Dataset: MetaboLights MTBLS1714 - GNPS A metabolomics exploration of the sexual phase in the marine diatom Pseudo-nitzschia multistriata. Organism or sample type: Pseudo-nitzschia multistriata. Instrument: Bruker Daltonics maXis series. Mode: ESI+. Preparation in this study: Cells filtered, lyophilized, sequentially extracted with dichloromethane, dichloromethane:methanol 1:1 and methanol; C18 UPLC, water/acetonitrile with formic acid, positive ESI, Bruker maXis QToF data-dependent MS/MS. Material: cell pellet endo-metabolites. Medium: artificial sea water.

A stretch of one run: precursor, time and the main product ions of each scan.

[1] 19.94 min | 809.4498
809.448:100
329.028:4
555.221:4
270.987:4

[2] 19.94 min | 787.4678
561.451:100
562.454:40
787.466:29
785.435:12
563.460:10
551.251:7
577.265:7
578.270:6
325.236:6
351.253:5
226.951:5

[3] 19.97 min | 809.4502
809.449:100
555.221:4
329.030:4

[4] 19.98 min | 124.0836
122.097:100
83.061:27
79.054:13
106.066:12

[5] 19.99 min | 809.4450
809.448:100
329.028:5
555.221:3
270.987:3
198.967:2
184.074:2

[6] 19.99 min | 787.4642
561.451:100
562.454:33
787.465:27
551.253:8
351.252:8
563.457:8
785.437:8
577.268:7
325.236:5

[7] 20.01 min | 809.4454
809.448:100
555.223:5
329.029:5

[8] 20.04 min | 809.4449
809.448:100
555.221:3
329.029:3

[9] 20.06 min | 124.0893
124.087:100
122.097:30
83.061:6
106.065:3

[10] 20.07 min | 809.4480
809.448:100
329.029:5
270.986:3
581.237:3
555.221:2

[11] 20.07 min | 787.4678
561.451:100
562.454:40
787.466:28
577.266:12
551.251:9
351.251:9
563.458:7
325.235:6
226.952:5

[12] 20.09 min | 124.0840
124.088:100
122.097:27
83.060:5
79.055:3

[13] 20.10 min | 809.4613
329.029:100
555.222:59

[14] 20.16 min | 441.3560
441.355:100

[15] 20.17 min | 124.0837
124.087:100
122.097:39
83.060:4

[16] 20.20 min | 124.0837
124.088:100
122.097:42
83.061:8
106.066:5

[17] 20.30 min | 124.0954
122.097:100
83.061:12
106.065:8
79.054:8

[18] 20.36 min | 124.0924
122.097:100
83.060:17
106.065:11

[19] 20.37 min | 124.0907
124.088:100
122.097:33
83.060:7
79.055:3

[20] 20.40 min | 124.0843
124.087:100
122.097:28
83.060:5
79.055:3

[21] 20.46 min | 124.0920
122.097:100
83.061:17
106.066:9

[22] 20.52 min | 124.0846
124.088:100
122.097:33
83.061:6
82.065:4

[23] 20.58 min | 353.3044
353.305:100
158.965:5
90.977:4

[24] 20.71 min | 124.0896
124.088:100
122.097:29
83.061:5
82.066:2
79.054:2

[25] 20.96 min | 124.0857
124.088:100
122.097:31
83.061:5
82.065:3
106.065:2

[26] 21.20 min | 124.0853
124.087:100
122.097:28
83.061:5
106.066:2
82.065:2

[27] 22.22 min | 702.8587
226.953:100
90.977:31
362.928:19
294.939:8
158.966:6
430.915:5

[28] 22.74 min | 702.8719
226.952:100
90.977:28
362.927:20
294.940:9
158.965:8
430.914:5
227.956:4

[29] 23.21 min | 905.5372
627.238:100
90.977:41
628.240:39
430.916:38
226.953:38
629.236:34
362.928:28
905.536:22
567.217:20
494.186:18
493.180:16
479.164:16
459.220:13
158.964:13
626.231:12
631.255:11
495.190:10
460.226:10
480.168:10
630.241:9
496.186:9
539.187:8
498.901:8
569.216:8
497.190:7
458.207:6
294.940:6
467.200:6
625.268:6
568.220:6
481.175:5
903.566:5

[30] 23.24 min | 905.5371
627.238:100
628.241:41
226.952:37
362.927:34
90.977:33
629.236:32
430.915:30
905.535:25
494.186:24
567.217:21
493.180:19
158.965:17
495.192:17
459.218:14
479.164:13
630.239:11
626.231:10
480.170:9
539.185:9
498.901:8
460.225:7
569.216:7
481.166:6
496.190:6
431.223:6
568.222:5
903.562:5
294.940:5
457.202:5
482.171:5
507.194:5
467.200:5
625.267:4

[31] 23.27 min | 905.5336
627.237:100
628.241:41
629.235:39
90.977:30
494.185:26
905.535:26
226.952:25
567.217:24
479.163:23
430.914:22
493.179:21
362.927:20
495.193:18
459.218:14
626.228:12
460.222:12
158.964:12
568.220:11
539.183:10
480.168:9
630.239:8
496.185:8
481.169:7
497.191:6
458.212:6
569.215:6
498.900:5
465.150:5
467.201:5
903.564:4
443.187:4
625.265:4
294.939:4
507.195:4

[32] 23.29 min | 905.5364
627.238:100
628.241:37
629.236:30
494.187:29
362.927:25
430.915:24
905.537:23
90.977:22
567.216:22
493.180:22
226.952:21
479.164:19
459.218:17
495.192:16
630.239:12
480.169:11
626.231:10
496.186:9
158.965:9
460.224:9
568.219:9
539.185:9
465.147:8
481.164:7
569.215:7
467.199:6
507.196:5
458.209:5
443.186:5
444.192:5
540.186:4
457.200:4
294.940:4
445.237:4
498.902:4
461.229:4

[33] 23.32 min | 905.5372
627.238:100
628.240:40
629.236:32
494.187:21
362.927:20
90.977:18
905.534:17
479.165:17
493.180:17
567.216:17
459.218:16
226.952:16
430.915:15
495.193:15
626.229:11
480.169:10
460.225:9
630.240:8
496.187:8
568.220:7
158.965:7
569.217:7
539.185:7
481.165:6
498.902:5
497.192:5
467.199:5
458.209:5
507.195:5
431.223:4
445.204:4
461.230:4
540.190:4
465.148:4
482.166:3
443.189:3

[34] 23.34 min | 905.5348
627.237:100
628.241:41
629.237:34
494.186:22
905.535:22
493.179:20
430.914:18
226.952:17
567.217:17
90.977:16
495.192:16
362.927:15
479.165:15
459.219:12
626.231:10
630.238:10
496.190:10
480.170:9
568.220:9
539.186:8
460.224:8
158.965:7
467.198:6
481.175:6
569.216:5
465.149:5
458.210:5
497.191:4
507.194:4
431.223:4
294.940:3
457.202:3
482.167:3
443.187:3
498.900:3
445.200:3

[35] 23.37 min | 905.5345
627.238:100
628.240:39
629.237:31
494.187:24
905.534:23
479.164:22
567.216:21
226.952:20
495.192:18
430.915:18
90.977:17
362.928:16
493.180:14
459.218:13
626.230:11
569.216:9
630.238:9
480.170:8
460.224:8
481.171:8
496.189:8
539.185:8
568.220:8
158.965:7
467.199:6
507.195:5
465.148:5
498.903:4
458.207:4
443.188:4
445.201:4
482.168:3
541.184:3
497.192:3
466.151:3
457.203:3

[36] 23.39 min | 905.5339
627.238:100
628.241:39
629.237:32
494.186:28
493.180:24
567.217:23
905.536:21
479.163:21
495.194:21
226.952:20
459.219:20
90.977:20
430.915:19
362.928:13
626.231:13
480.169:12
630.239:11
496.187:10
481.164:10
568.219:9
539.186:9
158.965:8
460.224:8
569.215:8
465.148:8
507.195:6
467.201:6
497.191:5
443.187:4
498.903:4
541.185:4
458.210:4
445.202:3
466.153:3
429.172:3
508.200:3

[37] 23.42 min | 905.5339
627.238:100
628.240:38
629.236:32
493.180:23
567.216:21
494.187:20
479.164:20
905.536:19
495.192:14
226.952:13
90.977:13
459.218:12
630.239:11
430.915:10
362.927:10
626.230:9
480.169:9
460.224:7
539.186:7
569.216:7
496.185:7
568.219:6
481.170:6
467.200:5
465.148:5
158.965:5
497.191:4
507.195:4
443.188:4
431.223:3
445.203:3
482.174:3
444.193:3
458.211:3
429.208:3
540.190:2

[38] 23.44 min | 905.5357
627.237:100
628.241:39
629.236:34
494.187:21
567.216:21
905.536:20
493.180:19
479.165:16
495.193:15
459.219:15
90.977:12
226.952:12
362.927:11
630.239:10
430.914:10
480.169:10
626.229:8
568.220:7
569.215:7
496.186:7
460.223:7
481.175:7
158.964:5
539.184:5
467.201:5
458.212:4
482.170:4
465.149:4
497.192:3
507.196:3
457.202:3
431.223:3
461.233:3
498.902:3
443.186:3
540.190:3

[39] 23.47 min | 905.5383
627.238:100
628.241:39
629.237:34
494.187:25
479.165:24
567.217:22
493.180:22
495.191:20
905.536:19
459.220:13
90.977:12
362.928:11
630.240:10
480.169:9
626.232:9
430.915:9
226.953:9
460.225:7
539.186:7
569.216:7
568.221:7
496.187:7
481.176:6
467.201:6
465.148:6
497.192:5
507.195:4
158.965:4
482.171:4
458.210:3
431.223:3
444.194:3
540.190:3
443.189:3
498.901:3
466.155:3

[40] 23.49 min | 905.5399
627.237:100
628.240:40
629.237:36
494.187:26
905.536:21
493.180:21
567.217:19
479.164:18
495.191:18
459.218:17
226.952:13
430.915:12
362.928:11
480.169:10
630.238:10
626.230:10
90.977:9
496.188:9
460.224:8
569.215:8
568.219:7
539.186:7
481.173:7
465.148:6
467.200:6
507.194:5
497.193:5
458.210:5
431.224:4
158.965:4
444.194:4
443.187:3
498.903:3
482.174:3
461.230:3
445.202:3
